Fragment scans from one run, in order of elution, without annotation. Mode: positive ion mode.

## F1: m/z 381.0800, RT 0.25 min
<pre>
76.022	0.07,
84.045	0.06,
102.099	0.04,
114.893	0.06,
156.885	0.04,
162.022	0.04,
169.987	0.05,
179.049	0.18,
181.980	0.06,
196.878	0.13,
198.763	0.03,
199.990	0.08,
201.934	0.17,
212.852	0.07,
288.983	0.08,
306.994	0.26,
308.091	0.07,
324.658	0.04,
381.080	1.00
</pre>

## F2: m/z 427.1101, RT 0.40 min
<pre>
85.000	0.04,
136.062	0.24,
159.028	1.00,
291.071	0.21,
298.055	0.05,
320.841	0.04,
352.918	0.04,
404.738	0.04
</pre>

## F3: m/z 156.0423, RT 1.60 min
<pre>
72.937	0.67,
74.097	0.07,
90.948	0.26,
108.959	0.05,
113.964	1.00,
114.967	0.05,
115.964	0.06,
130.063	0.05,
131.974	0.54,
132.977	0.04,
156.042	0.41
</pre>

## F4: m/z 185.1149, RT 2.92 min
<pre>
75.978	0.05,
84.960	0.58,
86.097	0.19,
102.970	0.07,
143.997	0.07,
153.055	0.06,
162.007	0.18,
185.115	1.00
</pre>

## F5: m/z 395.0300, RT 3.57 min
<pre>
118.927	0.06,
207.770	0.07,
349.029	0.10,
367.038	0.79,
370.024	0.08,
385.049	1.00
</pre>

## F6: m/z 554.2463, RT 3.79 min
<pre>
70.066	0.10,
72.081	0.09,
84.081	0.12,
176.801	0.06,
385.771	0.07,
536.235	0.12,
554.246	1.00
</pre>

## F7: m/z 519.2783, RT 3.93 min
<pre>
70.066	0.06,
71.038	0.05,
84.081	0.08,
86.097	0.11,
98.108	0.06,
129.103	0.07,
143.048	0.06,
232.207	0.06,
519.279	1.00
</pre>

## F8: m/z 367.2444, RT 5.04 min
<pre>
78.962	0.01,
138.055	0.11,
168.066	0.02,
186.076	0.02,
367.246	1.00
</pre>

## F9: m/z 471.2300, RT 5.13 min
<pre>
111.881	0.05,
124.859	0.05,
229.075	0.38,
243.090	0.09,
247.086	0.10,
269.104	0.07,
299.872	0.06,
327.888	0.06,
333.174	0.39,
351.184	1.00,
369.194	0.37
</pre>

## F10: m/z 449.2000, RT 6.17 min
<pre>
124.159	0.08,
133.892	0.06,
136.932	0.07,
154.942	0.35,
172.952	0.64,
183.042	0.07,
190.963	0.29,
210.968	0.39,
228.979	0.43,
246.990	0.10,
449.197	1.00
</pre>

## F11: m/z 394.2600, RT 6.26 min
<pre>
83.888	0.04,
185.871	0.04,
394.264	1.00
</pre>

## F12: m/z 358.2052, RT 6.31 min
<pre>
56.965	0.03,
257.312	0.03,
317.179	0.47,
335.190	1.00,
336.193	0.05,
353.200	0.12,
358.209	0.03
</pre>

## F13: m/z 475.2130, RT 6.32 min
<pre>
59.091	0.02,
136.931	0.04,
154.942	0.29,
172.953	0.51,
190.963	0.17,
210.968	0.27,
228.979	0.36,
230.972	0.03,
265.907	0.03,
275.263	0.03,
293.177	0.03,
321.210	0.05,
339.222	0.16,
401.176	0.04,
405.161	0.04,
408.298	0.03,
457.204	0.19,
475.213	1.00
</pre>

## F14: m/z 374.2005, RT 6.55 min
<pre>
79.920	0.05,
82.962	0.06,
84.977	0.06,
111.960	0.05,
172.072	0.05,
201.044	0.07,
231.862	0.07,
333.173	0.33,
351.185	1.00,
352.957	0.06,
369.195	0.41
</pre>

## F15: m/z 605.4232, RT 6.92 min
<pre>
109.101	0.09,
184.073	0.30,
193.027	0.07,
224.122	0.06,
276.326	0.06,
465.321	0.12,
477.227	0.25,
534.249	0.10,
605.425	1.00
</pre>

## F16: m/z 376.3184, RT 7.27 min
<pre>
68.952	0.04,
84.960	0.05,
333.153	0.05,
335.166	0.45,
335.764	0.05,
336.168	0.04,
376.319	1.00
</pre>

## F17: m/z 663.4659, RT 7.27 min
<pre>
86.096	0.07,
107.069	0.05,
118.138	0.05,
140.068	0.04,
184.073	0.72,
298.930	0.05,
337.271	0.08,
361.773	0.05,
394.337	0.04,
650.790	0.05,
663.464	1.00
</pre>

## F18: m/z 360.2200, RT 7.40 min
<pre>
55.023	0.06,
70.989	0.06,
84.000	0.06,
91.054	0.13,
268.300	0.12,
319.194	0.87,
321.890	0.08,
326.307	0.08,
337.205	1.00
</pre>

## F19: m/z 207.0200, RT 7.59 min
<pre>
115.964	1.00,
116.972	0.05,
133.975	0.35,
156.991	0.05,
165.991	0.06,
184.002	0.10
</pre>

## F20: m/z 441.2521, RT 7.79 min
<pre>
321.210	0.54,
339.221	1.00,
340.225	0.09,
357.232	0.08,
362.237	0.05,
395.248	0.12
</pre>

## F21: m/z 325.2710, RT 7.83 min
<pre>
116.972	0.03,
119.987	0.02,
165.799	0.02,
233.900	0.17,
238.879	0.04,
243.884	0.02,
261.894	0.24,
317.665	0.02,
325.271	1.00
</pre>

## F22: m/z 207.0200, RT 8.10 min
<pre>
115.964	1.00,
116.972	0.06,
133.975	0.37,
156.991	0.06,
165.991	0.06,
184.002	0.11
</pre>

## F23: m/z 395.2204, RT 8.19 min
<pre>
116.972	0.38,
116.985	0.27,
131.000	0.18,
140.001	0.09,
143.001	0.12,
145.016	0.22,
153.021	0.09,
155.037	0.08,
157.015	0.13,
158.995	0.29,
167.036	0.14,
170.995	0.19,
171.032	0.07,
173.011	0.59,
174.990	0.80,
177.006	0.43,
181.052	0.20,
185.011	0.19,
187.027	0.26,
189.006	0.88,
191.022	0.17,
195.068	0.15,
199.027	0.18,
201.043	0.04,
203.022	0.29,
209.083	0.17,
213.042	0.09,
217.038	0.07,
243.090	0.04,
313.167	0.37,
331.178	1.00,
332.181	0.08,
349.189	0.60,
354.195	0.08,
367.200	0.14,
372.206	0.07
</pre>

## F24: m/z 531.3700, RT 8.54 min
<pre>
82.065	0.10,
85.878	0.06,
167.902	0.06,
264.268	1.00,
265.272	0.27,
324.659	0.07,
531.367	0.31
</pre>

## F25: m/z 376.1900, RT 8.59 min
<pre>
53.906	0.06,
168.066	0.06,
172.939	0.06,
333.151	0.14,
334.169	0.11,
335.167	1.00,
336.172	0.09
</pre>

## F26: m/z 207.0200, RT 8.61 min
<pre>
115.964	1.00,
116.972	0.05,
133.975	0.36,
156.991	0.06,
165.991	0.07,
184.002	0.11
</pre>

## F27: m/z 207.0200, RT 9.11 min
<pre>
115.964	1.00,
116.972	0.05,
133.975	0.38,
156.991	0.06,
165.991	0.06,
184.002	0.11
</pre>

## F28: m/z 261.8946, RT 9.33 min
<pre>
58.065	1.00,
67.010	0.61,
83.048	0.64,
98.880	0.72,
201.794	0.79,
235.249	0.70
</pre>

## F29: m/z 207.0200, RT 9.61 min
<pre>
115.964	1.00,
116.972	0.05,
133.975	0.36,
156.991	0.06,
165.991	0.07,
184.002	0.11
</pre>

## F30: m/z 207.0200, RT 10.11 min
<pre>
115.964	1.00,
116.972	0.04,
133.975	0.37,
156.991	0.08,
165.991	0.05,
184.001	0.12
</pre>

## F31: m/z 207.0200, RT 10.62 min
<pre>
115.964	1.00,
116.972	0.05,
133.975	0.38,
156.991	0.05,
165.991	0.07,
184.002	0.12
</pre>

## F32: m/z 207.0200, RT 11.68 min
<pre>
115.964	1.00,
116.972	0.06,
133.975	0.37,
156.991	0.06,
165.114	0.04,
165.992	0.07,
184.002	0.12
</pre>

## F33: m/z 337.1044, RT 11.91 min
<pre>
50.991	0.05,
84.960	0.13,
90.013	0.07,
93.069	0.06,
183.874	0.09,
184.916	0.07,
204.889	0.12,
218.869	0.49,
266.730	0.08,
273.846	0.10,
308.901	0.42,
309.901	0.10,
337.105	1.00
</pre>

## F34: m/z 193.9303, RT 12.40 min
<pre>
58.066	0.20,
107.049	0.04,
135.044	0.76,
164.985	0.09,
170.914	0.29,
170.974	0.05,
188.925	1.00,
193.930	0.60
</pre>

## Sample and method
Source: Mus musculus
Acquired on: Q Exactive
Study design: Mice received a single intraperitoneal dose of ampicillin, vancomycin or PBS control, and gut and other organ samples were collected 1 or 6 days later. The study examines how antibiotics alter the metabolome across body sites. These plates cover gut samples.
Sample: method: reverse phase C18, positive ESI, Q Exactive; material: esophagus; extract: methanol-water (1:1)
Data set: ABX 3D Mouse Plates 1-16
Repository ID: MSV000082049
